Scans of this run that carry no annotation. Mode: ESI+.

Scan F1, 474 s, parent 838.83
<peaks>
51.83|16
61.98|22
75.01|14
90.97|20
119.87|15
121.38|14
158.96|31
201.03|16
226.95|100
227.96|33
228.97|17
231.19|19
273.16|14
275.17|14
279.15|14
294.94|35
295.93|16
303.19|13
344.82|18
362.10|17
362.93|32
366.17|18
407.56|16
410.23|18
430.92|32
469.86|13
474.45|16
513.30|13
576.25|14
593.45|17
608.41|16
649.85|16
703.37|15
705.66|14
763.01|14
808.01|14
</peaks>

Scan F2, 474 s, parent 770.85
<peaks>
72.94|15
108.30|14
133.08|18
137.05|18
157.41|15
158.96|26
169.05|12
169.40|14
170.44|14
221.11|11
226.95|100
227.96|17
230.92|13
251.13|13
273.13|14
280.19|13
352.89|15
357.16|14
359.18|15
362.93|16
366.88|14
384.38|11
426.22|12
479.32|13
499.44|12
513.27|15
524.86|14
552.75|14
555.82|15
585.82|13
587.41|19
709.65|13
711.64|12
712.62|14
713.22|12
739.98|29
</peaks>

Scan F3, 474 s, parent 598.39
<peaks>
128.96|33
164.95|43
189.06|68
218.93|42
224.14|59
226.95|37
263.21|72
286.88|71
293.17|43
293.96|34
339.29|37
347.27|52
353.09|41
362.22|73
387.30|37
388.86|35
410.20|41
421.24|38
423.82|34
456.34|46
467.22|65
505.33|44
531.41|47
539.35|35
557.49|65
574.51|44
574.63|41
595.37|66
596.38|63
598.31|39
598.40|100
</peaks>

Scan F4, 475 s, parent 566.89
<peaks>
86.30|34
86.78|20
104.99|24
109.11|24
119.08|34
133.42|24
158.97|50
159.97|19
162.94|31
185.43|23
191.09|38
226.95|100
227.96|16
229.64|15
230.92|19
239.09|31
277.15|18
288.95|21
314.89|31
322.89|17
332.89|19
353.17|30
362.89|23
438.25|17
454.24|24
457.75|21
461.33|26
466.74|20
474.88|18
525.32|20
533.84|34
536.36|17
537.07|19
547.44|29
563.35|26
563.44|28
</peaks>

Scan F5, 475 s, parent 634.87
<peaks>
59.73|22
68.62|25
90.98|28
92.86|40
92.98|33
128.97|30
158.96|86
163.08|32
219.10|33
226.95|100
252.05|22
294.07|30
296.91|35
309.16|34
318.18|28
327.91|41
349.19|28
357.20|29
371.23|30
414.33|22
434.89|24
450.87|26
530.23|22
531.50|23
570.38|25
575.46|24
577.35|23
581.70|26
598.90|28
599.36|29
601.35|27
611.38|27
612.80|28
631.44|28
632.40|24
632.56|24
</peaks>

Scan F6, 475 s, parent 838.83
<peaks>
76.70|16
121.03|13
158.97|14
172.09|13
226.95|100
226.98|13
227.95|24
271.17|16
287.02|13
294.93|12
312.99|14
323.11|15
362.93|42
363.95|18
375.32|11
382.88|11
396.11|11
398.87|13
415.32|11
430.92|14
467.28|12
522.77|18
529.80|11
533.50|11
568.75|13
583.32|13
601.78|13
607.34|16
628.11|11
672.82|15
685.46|13
704.53|13
736.99|18
747.54|11
808.98|11
809.49|12
</peaks>

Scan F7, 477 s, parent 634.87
<peaks>
122.37|23
127.65|28
132.09|18
158.96|50
159.96|26
178.92|20
187.09|25
189.11|25
200.10|19
207.09|16
226.95|100
227.95|23
229.00|23
231.05|18
231.10|18
276.13|25
294.94|27
299.13|21
306.09|25
317.19|23
335.21|22
388.85|23
408.94|25
417.53|32
438.76|20
473.41|18
474.42|18
500.81|16
525.17|23
532.45|36
534.96|20
590.31|21
598.38|29
598.90|21
615.10|21
632.42|21
</peaks>

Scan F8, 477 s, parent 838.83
<peaks>
47.66|14
50.87|16
135.00|13
158.96|27
163.98|14
190.86|18
226.95|100
227.96|12
229.14|14
229.55|12
250.25|12
360.16|14
362.92|16
363.94|14
367.21|14
401.31|12
427.23|12
429.30|13
430.91|18
471.84|15
514.29|13
520.79|17
523.28|13
553.27|12
555.76|13
559.71|19
565.32|16
591.05|14
610.77|14
633.04|12
673.71|13
698.71|12
708.49|12
808.56|14
838.55|14
838.71|13
</peaks>

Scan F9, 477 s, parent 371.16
<peaks>
86.87|9
213.02|55
236.22|33
283.28|30
285.05|39
299.15|29
300.88|21
308.87|16
366.54|27
368.07|27
368.42|100
369.11|20
369.41|26
369.44|39
371.16|41
</peaks>

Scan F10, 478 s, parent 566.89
<peaks>
58.96|15
85.09|13
90.98|20
158.87|18
158.96|100
158.98|24
163.40|8
226.95|87
231.05|14
267.22|11
285.87|13
292.87|13
331.20|13
333.14|14
338.18|6
355.29|14
362.86|14
406.83|16
415.26|12
434.31|5
466.87|11
515.07|12
563.39|20
563.46|17
564.36|13
564.62|16
566.63|10
</peaks>

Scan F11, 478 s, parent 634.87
<peaks>
72.07|10
117.59|11
121.10|10
141.13|10
147.12|24
158.96|27
160.03|11
161.13|14
171.53|10
175.02|14
187.93|14
218.20|14
226.95|37
237.22|12
239.05|14
240.05|16
267.11|11
295.09|10
295.11|11
307.65|10
337.02|55
338.05|12
376.58|11
393.08|33
394.08|18
395.10|12
434.90|10
469.13|18
525.18|21
526.18|17
537.45|12
581.24|100
582.24|29
583.25|11
598.44|12
631.30|11
</peaks>

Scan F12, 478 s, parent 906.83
<peaks>
66.38|15
69.89|14
87.09|16
99.04|13
158.96|33
181.13|15
213.83|20
226.73|12
226.95|100
257.52|15
267.16|16
269.20|19
270.03|14
273.15|13
294.93|31
297.38|12
331.17|17
352.89|14
362.93|27
362.96|16
365.10|15
385.17|13
397.90|20
430.91|16
433.28|14
490.85|17
498.89|13
627.53|16
655.66|12
657.40|12
658.85|14
659.30|14
682.70|14
742.76|13
806.66|12
873.13|13
</peaks>

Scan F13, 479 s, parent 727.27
<peaks>
90.97|10
120.73|8
121.83|13
128.73|13
191.15|11
220.11|9
252.86|9
323.06|11
323.13|11
329.20|13
371.20|10
458.86|8
498.41|10
606.80|11
658.06|9
659.29|100
659.35|16
659.40|9
660.21|9
660.29|46
660.37|8
661.28|14
661.29|10
661.32|10
662.33|16
663.32|9
669.76|8
677.32|9
679.32|8
685.44|22
686.44|11
688.46|9
706.40|9
724.46|10
725.71|9
727.09|11
</peaks>

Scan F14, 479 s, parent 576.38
<peaks>
51.53|16
93.35|27
94.26|27
158.96|24
158.98|32
170.43|38
262.91|24
276.17|17
279.22|34
284.87|26
299.19|20
341.92|36
344.70|25
347.18|28
360.97|19
365.07|24
371.16|68
371.22|27
403.84|24
501.35|18
508.22|27
511.32|30
520.82|17
529.09|16
529.44|19
534.97|30
556.40|32
570.97|16
573.41|24
574.52|16
576.20|18
576.29|19
576.39|100
576.45|41
576.49|30
576.54|16
</peaks>

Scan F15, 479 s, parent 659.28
<peaks>
98.10|4
139.11|4
156.01|5
184.89|4
220.14|4
234.10|5
252.88|4
253.88|4
271.98|4
305.12|4
309.95|4
332.89|5
383.15|6
387.21|4
391.16|11
429.11|4
439.19|4
451.50|4
470.13|4
495.26|6
506.33|4
521.21|4
543.23|4
543.53|4
543.85|4
582.27|4
628.43|4
643.38|4
656.41|4
656.60|5
657.63|4
658.99|4
659.21|4
659.29|100
659.39|6
659.44|5
</peaks>

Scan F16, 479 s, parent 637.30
<peaks>
115.06|7
119.08|12
133.11|7
137.69|7
147.12|14
148.12|7
151.02|8
158.97|27
162.87|11
163.01|11
175.02|17
209.04|7
226.95|25
227.05|11
239.05|10
307.01|12
313.14|9
313.53|7
337.02|100
337.20|8
338.03|9
355.04|7
355.13|8
393.08|49
394.10|9
469.12|19
525.18|21
526.17|27
581.24|84
581.31|7
582.25|35
583.25|13
622.61|8
635.43|10
637.28|8
637.31|9
</peaks>

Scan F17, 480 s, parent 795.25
<peaks>
62.85|11
74.04|12
158.97|18
219.10|10
226.95|25
227.95|11
270.99|12
294.95|12
329.13|20
331.23|12
357.18|14
359.21|13
380.84|11
384.84|15
385.13|12
413.03|15
431.39|11
469.38|12
493.81|12
505.34|13
513.60|11
524.81|15
525.19|11
592.79|13
657.37|13
659.29|100
659.41|21
660.28|39
660.31|21
661.09|15
670.76|11
677.37|11
685.41|12
689.05|15
791.54|18
795.57|29
</peaks>

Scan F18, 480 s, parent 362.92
<peaks>
90.98|36
158.97|29
158.99|20
226.94|100
263.20|27
293.19|35
332.10|42
361.30|4
</peaks>

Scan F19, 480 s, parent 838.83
<peaks>
51.34|20
62.75|19
63.02|15
82.84|20
94.01|16
126.50|17
135.01|15
158.97|23
164.29|18
226.87|16
226.95|100
227.00|16
247.09|15
271.01|16
283.38|16
294.93|20
294.96|16
298.87|16
298.91|16
331.89|18
361.33|20
362.93|69
362.98|18
363.96|16
388.86|16
389.20|15
411.12|16
429.27|15
430.92|26
430.97|17
501.15|24
564.84|19
607.13|19
753.69|16
814.85|16
818.88|17
</peaks>

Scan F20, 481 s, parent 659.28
<peaks>
80.13|17
88.48|12
123.04|13
142.26|20
184.90|13
226.95|12
251.05|13
252.89|15
289.04|15
295.89|14
327.09|21
331.21|14
333.17|12
371.17|13
372.81|13
383.12|27
419.25|15
423.28|16
444.80|13
463.85|15
476.83|14
531.44|14
600.53|14
614.45|13
627.90|14
639.40|12
647.26|12
656.39|26
657.41|12
657.46|15
657.55|13
657.60|12
658.91|19
659.29|100
659.47|18
659.55|15
</peaks>

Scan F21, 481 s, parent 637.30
<peaks>
90.98|15
97.18|16
118.75|21
132.99|22
138.12|17
141.06|15
147.13|22
158.97|60
160.09|18
162.94|18
163.02|17
175.01|22
189.17|21
197.52|16
226.95|100
227.00|17
244.88|19
248.96|21
262.21|18
296.89|19
300.00|15
301.22|16
303.22|17
337.02|25
393.09|16
414.83|16
426.32|16
526.18|25
574.51|18
581.24|32
582.25|34
583.28|17
606.81|16
611.06|17
634.43|22
635.41|33
</peaks>

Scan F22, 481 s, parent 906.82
<peaks>
152.82|25
158.96|55
219.35|39
219.38|31
226.95|96
228.96|33
254.87|27
280.99|28
294.94|21
362.93|100
371.22|29
378.90|22
395.14|22
429.26|27
430.92|96
431.91|21
479.24|22
487.36|23
498.23|32
517.84|24
567.02|36
576.42|28
595.80|28
608.37|35
669.68|31
685.47|36
699.90|29
700.55|31
732.66|33
736.67|24
741.63|20
761.84|21
849.81|21
865.29|29
875.11|31
906.61|33
</peaks>

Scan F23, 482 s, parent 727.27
<peaks>
98.58|21
119.51|19
158.97|18
179.12|22
188.60|23
230.93|23
284.91|26
288.15|21
303.23|23
345.16|23
370.90|19
379.83|24
387.92|23
391.21|18
394.23|18
482.79|18
493.28|20
511.13|20
517.46|19
568.23|29
581.91|18
587.82|20
659.31|20
662.79|19
663.52|18
668.63|18
685.44|100
686.44|86
687.45|21
695.44|21
714.99|35
723.52|19
724.99|18
725.45|26
725.62|43
727.45|20
</peaks>

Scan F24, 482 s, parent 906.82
<peaks>
51.70|23
96.54|23
96.64|21
123.14|26
158.93|19
158.96|28
189.12|20
191.13|23
226.95|76
226.99|35
259.19|28
294.95|24
300.88|20
302.87|23
314.99|22
358.14|20
360.29|23
362.93|33
363.00|23
425.23|25
430.92|100
439.15|21
465.28|21
498.98|25
500.17|44
514.91|24
519.97|19
533.35|23
599.57|18
627.59|18
692.74|25
714.39|29
766.82|29
783.59|24
798.75|24
842.74|25
</peaks>

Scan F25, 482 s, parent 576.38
<peaks>
140.08|48
151.09|43
158.97|45
163.11|43
171.94|51
226.97|45
232.89|53
240.90|42
240.93|52
244.89|38
255.77|49
256.07|41
260.89|50
262.91|43
263.19|47
297.13|45
305.17|50
305.20|52
312.87|43
329.06|52
330.89|52
371.17|44
372.15|45
375.22|40
421.24|51
451.37|51
456.85|43
506.28|44
510.33|47
572.86|43
573.29|52
573.39|57
573.52|50
576.38|100
576.42|50
576.64|58
</peaks>

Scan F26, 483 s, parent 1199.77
<peaks>
158.96|29
219.17|33
226.95|58
255.98|24
305.89|24
308.40|24
362.96|34
373.50|39
455.38|24
467.25|33
507.35|24
566.89|40
592.83|26
593.82|31
641.77|28
643.10|27
647.59|25
677.66|27
708.55|30
713.71|43
722.32|26
758.46|41
784.66|25
796.80|27
802.41|27
815.76|24
818.61|38
878.76|30
905.71|27
922.60|27
1041.80|24
1087.67|39
1124.52|30
1199.67|40
1199.77|100
1199.87|27
</peaks>

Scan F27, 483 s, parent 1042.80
<peaks>
58.10|22
76.71|15
131.89|15
158.97|14
213.93|18
226.95|100
228.95|15
242.94|17
245.07|13
291.90|13
294.95|18
305.21|15
322.20|16
362.92|43
363.92|15
420.88|16
427.25|14
430.91|22
434.89|14
436.29|13
451.32|16
461.80|16
498.94|20
527.43|15
560.15|16
566.89|27
600.80|16
612.20|15
631.36|15
640.82|14
660.83|14
685.45|15
705.29|13
891.64|15
989.88|17
1042.93|15
</peaks>

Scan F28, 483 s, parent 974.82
<peaks>
77.32|16
148.38|19
158.97|14
159.79|13
226.95|100
226.99|16
227.95|18
228.96|15
242.92|15
294.94|18
312.89|15
332.32|15
338.93|16
346.87|17
352.86|21
357.14|15
362.92|46
396.75|13
430.92|64
479.17|14
497.12|11
501.40|14
586.37|12
607.81|16
611.91|13
640.38|14
668.77|17
670.52|14
699.66|17
705.36|14
710.13|12
726.86|13
744.74|13
911.69|12
970.63|14
974.69|12
</peaks>

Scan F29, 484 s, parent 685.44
<peaks>
158.96|16
162.94|24
184.89|20
201.06|17
207.84|18
231.95|19
243.89|20
245.07|18
259.13|24
269.08|18
283.26|21
298.93|21
311.29|19
313.85|19
321.24|24
328.44|18
329.20|17
336.93|21
346.16|18
352.19|21
365.27|17
413.33|20
477.24|16
528.40|20
576.71|26
583.26|22
587.52|18
598.51|20
619.44|18
623.60|16
626.55|20
667.44|32
683.45|22
685.43|100
685.55|27
685.75|19
</peaks>

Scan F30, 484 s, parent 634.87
<peaks>
56.01|35
74.98|34
89.80|27
90.98|57
98.78|25
127.28|29
127.44|31
140.07|27
158.97|37
162.94|32
223.49|30
226.10|26
226.95|100
226.99|26
227.95|30
228.95|26
253.11|34
275.05|37
281.11|28
297.22|26
323.30|28
337.01|28
357.54|25
362.93|26
428.12|28
431.37|27
499.95|26
570.31|32
589.37|40
593.07|26
598.36|28
613.00|34
634.48|38
634.84|43
634.93|28
635.13|30
</peaks>

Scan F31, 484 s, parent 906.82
<peaks>
51.74|20
90.98|19
106.95|26
119.78|19
120.64|17
158.96|35
165.16|19
212.49|17
222.11|15
226.95|100
294.95|30
298.92|34
305.17|16
321.19|15
331.17|19
353.17|15
362.13|22
362.93|95
370.89|23
406.91|20
412.84|22
416.75|15
430.91|37
431.35|20
460.99|18
498.91|31
502.90|15
598.86|17
620.42|17
634.90|17
691.25|28
793.50|17
903.16|17
904.24|16
905.23|17
906.59|21
</peaks>

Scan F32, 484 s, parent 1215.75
<peaks>
94.24|30
158.98|41
219.17|31
226.95|89
255.02|41
255.06|41
336.46|55
362.93|38
371.21|34
381.12|32
386.02|27
467.09|38
468.88|29
554.41|29
560.31|36
582.06|35
599.35|27
600.49|41
603.86|36
679.53|42
746.74|45
763.77|44
810.45|35
810.76|69
826.74|43
832.86|28
879.63|32
879.79|29
880.16|35
885.72|28
969.69|50
974.41|31
1127.83|30
1160.75|31
1215.74|100
1216.09|38
</peaks>

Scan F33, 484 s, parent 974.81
<peaks>
60.65|17
129.99|20
158.96|22
175.10|21
180.08|21
190.78|15
205.04|21
226.95|100
230.62|13
230.93|27
257.09|16
270.98|21
294.93|21
313.15|13
362.93|49
391.31|13
420.89|18
430.91|52
434.90|16
456.39|13
498.98|17
504.30|16
520.89|17
588.82|18
624.84|17
633.28|15
705.52|19
738.66|18
739.70|19
749.05|15
753.93|17
756.88|14
790.66|13
821.03|20
932.73|17
972.77|13
</peaks>

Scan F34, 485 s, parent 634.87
<peaks>
70.80|18
89.00|17
90.98|42
120.06|17
128.32|17
141.49|19
145.47|15
158.52|17
158.96|100
173.07|15
219.02|16
226.95|70
237.14|16
256.64|19
269.05|18
277.15|17
283.27|15
317.13|16
331.27|24
333.05|18
334.85|17
357.19|15
365.15|19
392.25|15
403.85|16
470.31|15
497.64|18
528.80|17
548.38|16
577.33|18
581.76|19
592.37|16
598.90|18
604.89|17
631.39|18
633.32|18
</peaks>

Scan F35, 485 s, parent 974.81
<peaks>
65.74|12
83.28|21
86.44|14
140.71|17
158.97|29
216.64|16
218.16|10
226.95|100
229.57|10
277.23|11
294.94|14
298.92|15
299.08|13
359.22|11
362.92|32
363.92|10
372.15|12
430.92|28
434.89|14
485.29|10
494.29|10
498.90|11
569.53|10
580.98|11
614.68|17
635.36|11
644.58|11
644.79|10
671.37|11
685.45|15
744.65|11
746.34|13
812.74|14
816.18|9
823.13|12
928.59|11
</peaks>

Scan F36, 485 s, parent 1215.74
<peaks>
59.41|39
174.94|38
198.95|47
226.95|49
343.22|28
376.28|50
401.16|31
430.93|29
442.87|39
472.93|34
488.80|26
509.38|34
515.91|44
540.90|25
556.85|27
562.84|26
566.91|29
582.76|39
598.53|42
601.19|37
604.85|30
622.78|32
631.31|29
648.31|34
664.80|34
668.84|36
708.37|32
787.10|25
801.75|25
809.34|37
893.72|29
918.71|42
984.07|28
1009.07|33
1076.24|30
1215.74|100
</peaks>

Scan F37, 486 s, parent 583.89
<peaks>
56.92|22
128.95|21
158.96|25
191.95|17
207.10|17
222.90|17
226.94|17
235.14|19
240.03|20
255.07|23
255.15|22
257.14|16
264.88|17
277.18|16
291.15|23
293.13|18
312.86|17
314.93|18
324.86|16
341.22|27
348.91|24
354.35|16
362.85|19
384.82|28
392.96|18
428.29|27
474.80|20
495.33|20
497.18|19
500.29|19
516.43|22
549.34|16
574.75|23
582.38|26
583.52|25
583.89|100
</peaks>

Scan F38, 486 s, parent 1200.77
<peaks>
82.64|24
85.72|21
123.87|24
135.02|29
205.11|31
219.18|34
226.95|23
232.07|20
240.76|36
279.20|24
315.91|22
402.97|28
430.92|29
518.40|31
535.39|35
575.11|22
593.77|36
660.78|27
677.83|20
690.44|24
692.86|20
724.66|27
768.26|34
774.76|21
793.50|36
812.57|23
833.70|21
852.81|34
859.70|29
861.10|24
925.01|21
929.16|27
981.55|22
988.57|26
1178.79|21
1200.77|100
</peaks>

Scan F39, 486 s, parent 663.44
<peaks>
120.99|81
122.86|61
124.67|72
165.09|59
185.08|59
187.90|51
189.01|51
209.13|62
225.49|62
226.94|80
296.79|53
327.07|100
327.10|59
344.85|74
383.13|80
384.61|54
391.24|50
402.84|74
420.84|51
438.52|55
440.24|81
447.29|50
451.21|51
477.32|53
492.32|69
560.36|59
617.07|70
617.35|50
629.41|66
629.90|54
659.92|70
660.31|53
661.45|54
663.11|51
663.40|61
663.45|53
</peaks>

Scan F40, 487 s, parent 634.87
<peaks>
74.79|16
90.98|18
91.31|15
153.06|22
158.96|68
159.04|18
169.99|14
191.02|18
199.08|16
221.05|14
223.11|22
226.95|100
239.07|15
241.22|14
305.17|15
311.32|15
329.20|16
335.31|19
344.86|15
382.86|21
387.25|16
396.19|16
401.27|17
433.17|16
434.88|15
437.08|18
458.84|14
462.23|17
474.19|18
474.92|17
480.28|16
497.09|15
605.38|20
633.06|17
633.27|15
635.10|25
</peaks>

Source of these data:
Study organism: Actinomyces
Mass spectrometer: maXis
Study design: Fractions of extracts from 39 marine-derived actinomycete bacterial strains were analysed by LC-MS for natural product discovery. Solvent blanks are interspersed between samples. No experimental comparison is designed.
Dataset: ICBG Stuffs Upload
Repository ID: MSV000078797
